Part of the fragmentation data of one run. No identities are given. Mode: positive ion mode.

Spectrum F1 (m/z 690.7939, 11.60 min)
strong (>30%): 226.9511 690.7897 430.9152 438.5033 349.2245 647.7426 420.8852 200.9493 158.9608 619.4365 217.9244 265.9565 444.2827 272.1972 289.2449 523.3948 615.7217 231.1952

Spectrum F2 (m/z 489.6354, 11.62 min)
strong (>30%): 487.3410 454.7910 425.3612 325.2833 226.9492 419.2521 80.9902 357.1436 294.9435 398.6908 487.2343 229.0390 172.1140 375.6632 216.9226 446.3383 457.1864 353.2570

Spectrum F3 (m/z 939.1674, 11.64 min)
strong (>30%): 226.9485 362.9225 702.8627 430.9121 634.8679
medium (5-30%): 770.8507 566.8882 294.9348 498.9041 158.9619 802.7880 495.5709 935.5715 641.1702 937.5518 622.8271 503.2618 804.8491

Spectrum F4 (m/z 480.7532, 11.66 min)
strong (>30%): 158.9597 441.3032 226.9537 411.1302 242.2828 413.1136 478.4364 441.4786 478.5495 254.2740 243.2963 431.4394 121.0774 263.1165 282.3172 368.9016 412.1274 298.3150

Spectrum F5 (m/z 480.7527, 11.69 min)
strong (>30%): 413.2749 243.2926 256.3090 478.2861 238.2507 226.9381 441.2815 343.2598 256.2702 462.5059 217.1950

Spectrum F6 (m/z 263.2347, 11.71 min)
strong (>30%): 261.1325
medium (5-30%): 234.9992 261.0619 252.8691 161.0506 190.9814 197.0147 201.9949 219.8503 229.8477 242.8665

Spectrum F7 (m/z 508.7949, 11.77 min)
strong (>30%): 506.5647 371.1567 504.4854 298.9846 313.1662 486.8412 280.8172 270.3333 420.7794 284.3361 465.3209 476.7781 256.2950 271.3091 362.9219 257.2518 158.9585 365.4080

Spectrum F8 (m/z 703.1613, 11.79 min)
strong (>30%): 430.9114 226.9495
medium (5-30%): 362.9258 498.8971 566.8907 158.9609 431.9094 699.4790 634.8918 701.4789 294.9424
weak (<5%): 699.9944 295.9449 567.8817 699.7477

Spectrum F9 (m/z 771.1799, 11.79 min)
strong (>30%): 226.9491 430.9134
medium (5-30%): 158.9611 566.8858 362.9265 634.8799 498.8953 227.9610 195.0954 431.9423 768.8325 189.0397 499.9146 294.9246 447.1477 512.7918 360.8917 145.0623

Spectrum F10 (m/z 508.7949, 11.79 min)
strong (>30%): 505.5075 371.1621 506.3219 373.2624 439.1389 131.1257 335.8963 372.0755 507.2932 156.1718 469.8127 492.4814 270.3246 116.1085 257.2637 256.2601 407.1884 506.2477

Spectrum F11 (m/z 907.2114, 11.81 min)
strong (>30%): 226.9502
medium (5-30%): 430.9120 634.8694 702.8577 498.9057 770.8398 362.9249 772.8515 294.9378 158.9665 566.8871 904.9117 522.5771 137.0591 580.1393 703.8500 905.5403 227.9536

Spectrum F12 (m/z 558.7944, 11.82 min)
strong (>30%): 226.9514 158.9714 352.9280 218.9178 529.3572 536.4600 536.6397 371.1523 555.8226 393.2300 284.9210 263.1714 330.8148 344.7882 499.3914 556.2823 556.3505 289.9102

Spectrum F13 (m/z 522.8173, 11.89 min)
strong (>30%): 520.5790 226.9494 270.2758 158.9586
medium (5-30%): 216.9223 485.7931 429.7086 520.7448 271.3211 154.9609 521.3160 228.2282 270.3159 300.9840 478.9580 519.3607 437.4733 488.3049

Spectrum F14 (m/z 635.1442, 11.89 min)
strong (>30%): 226.9495 362.9249 158.9611 430.9132
medium (5-30%): 363.9329 633.4211 498.9038 294.9342 566.8899 431.9185 597.4475 212.8387 230.9242 607.8815 599.3917 633.1481 135.0489 343.2191

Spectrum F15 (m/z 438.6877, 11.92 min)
strong (>30%): 371.1544 302.1731 399.1948 330.9342 394.3996 299.1403 330.1130 370.4471 186.0482 372.1598

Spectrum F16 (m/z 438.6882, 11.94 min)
strong (>30%): 371.1635 226.9497 242.2765 387.0915 379.2160 436.3934 331.2065 149.0930 372.0928 270.3182 73.9325 216.9230 169.1975 146.1147
medium (5-30%): 304.9195 436.2937 372.1739

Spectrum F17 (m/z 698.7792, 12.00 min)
strong (>30%): 226.9505 566.8903 430.9131 362.9223
medium (5-30%): 227.9557 294.9335 431.9080 634.8728 158.9673 500.1430 628.3827 378.4018 669.9553 358.1574 696.6611 205.8004 503.4147 628.5424

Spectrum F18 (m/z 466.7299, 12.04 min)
strong (>30%): 226.9474 465.2283 430.9042 294.9358 464.2743 227.9556 158.9607 425.1346 244.9188 321.1293 386.1671 362.9243 284.0113 463.3240 102.0909 430.7822 301.1846 357.1413

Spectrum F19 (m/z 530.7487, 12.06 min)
strong (>30%): 226.9482
medium (5-30%): 158.9577 430.9048 362.9247 397.6573 527.2632 496.3141 336.2509 279.1164 528.3923 403.9795 467.7802 486.6753 502.8876 528.2780 227.9495 217.9141 300.2231

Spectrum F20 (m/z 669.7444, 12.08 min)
strong (>30%): 226.9486
medium (5-30%): 430.9160 158.9615 537.8983 362.9240 667.5411 481.1905 271.8933 283.2672 288.9113 311.3243 597.4186 434.8845 294.9356 631.3636 667.6144 498.8920 310.2755

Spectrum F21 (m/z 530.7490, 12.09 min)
strong (>30%): 226.9501
medium (5-30%): 158.9608 430.9175 465.3903 362.9262 528.5479 363.9207 463.2825 356.8379 276.1566 256.8863 527.3838 277.1859 443.1913 164.1090 340.2740 200.9570 352.7820

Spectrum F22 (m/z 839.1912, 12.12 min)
strong (>30%): 226.9499
medium (5-30%): 566.8884 702.8606 430.9074 634.8775 362.9204 498.9012 158.9626 294.9379 837.5566 770.8382 567.9008 227.9494 634.4979 704.9284
weak (<5%): 569.8569 771.8356 571.0830

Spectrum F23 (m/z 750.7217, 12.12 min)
strong (>30%): 709.3771 711.3718 710.3810
medium (5-30%): 712.3842 226.9468 494.5732 748.8556 694.3688 647.3942 747.5099 430.9153 158.9650 749.0625 748.7184 216.9270 325.1965 498.8845 531.2554

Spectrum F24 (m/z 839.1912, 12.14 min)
strong (>30%): 226.9470 566.8842 362.9198
medium (5-30%): 430.9067 702.8484 158.9646 634.8709 431.9121 567.8897 770.8598 498.8973 585.4465 364.9259 837.6729 370.1884 837.5438 488.9889 664.2518

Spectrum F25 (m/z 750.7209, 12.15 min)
strong (>30%): 709.3743 711.3763 710.3786 712.3733
medium (5-30%): 713.3809 226.9461 693.3402
weak (<5%): 695.3473

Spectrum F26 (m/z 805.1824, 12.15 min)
strong (>30%): 226.9467 158.9597
medium (5-30%): 430.9087 566.8738 294.9347 336.9282 146.1134 362.9160 498.8929 803.6015 315.1855 259.9164 782.8693 211.1255 665.4472 605.9081 802.6495 411.2608

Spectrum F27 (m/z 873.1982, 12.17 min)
strong (>30%): 226.9513 430.9122
medium (5-30%): 362.9221 566.8766 702.8513 567.8911 634.8621 498.8958 158.9628 363.9258 754.5081 216.9198 372.2113 831.3008 313.0581 617.4773 804.8401 829.6295

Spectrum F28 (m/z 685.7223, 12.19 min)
strong (>30%): 226.9467 683.4310 551.6027 430.9035 500.4892 241.1052 341.0173 362.9179 301.2160 432.0583 547.0818 394.2434 601.3644 565.9060 609.6933 353.0979 294.9242 422.8186

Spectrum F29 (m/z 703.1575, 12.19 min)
strong (>30%): 226.9504 430.9132 158.9625
medium (5-30%): 362.9258 498.8992 566.8916 345.1591 634.8688 495.2699 305.0786 401.2171 669.9496 499.4169 701.5270 663.4329 227.9495 252.3059 277.2765

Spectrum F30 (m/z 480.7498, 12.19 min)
strong (>30%): 256.2946 199.1735 444.7444 228.2608 242.2807 478.4352 462.5010 478.2849 226.2540 252.8625 283.3163 395.3306 456.8398

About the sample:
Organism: Cyanobacteria
Instrument: maXis
Study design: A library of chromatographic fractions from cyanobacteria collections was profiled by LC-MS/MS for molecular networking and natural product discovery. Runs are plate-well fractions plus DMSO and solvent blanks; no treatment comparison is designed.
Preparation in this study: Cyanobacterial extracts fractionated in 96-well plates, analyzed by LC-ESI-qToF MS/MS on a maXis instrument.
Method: LC-ESI-qToF MS/MS, maXis
Title: Cyanobacteria
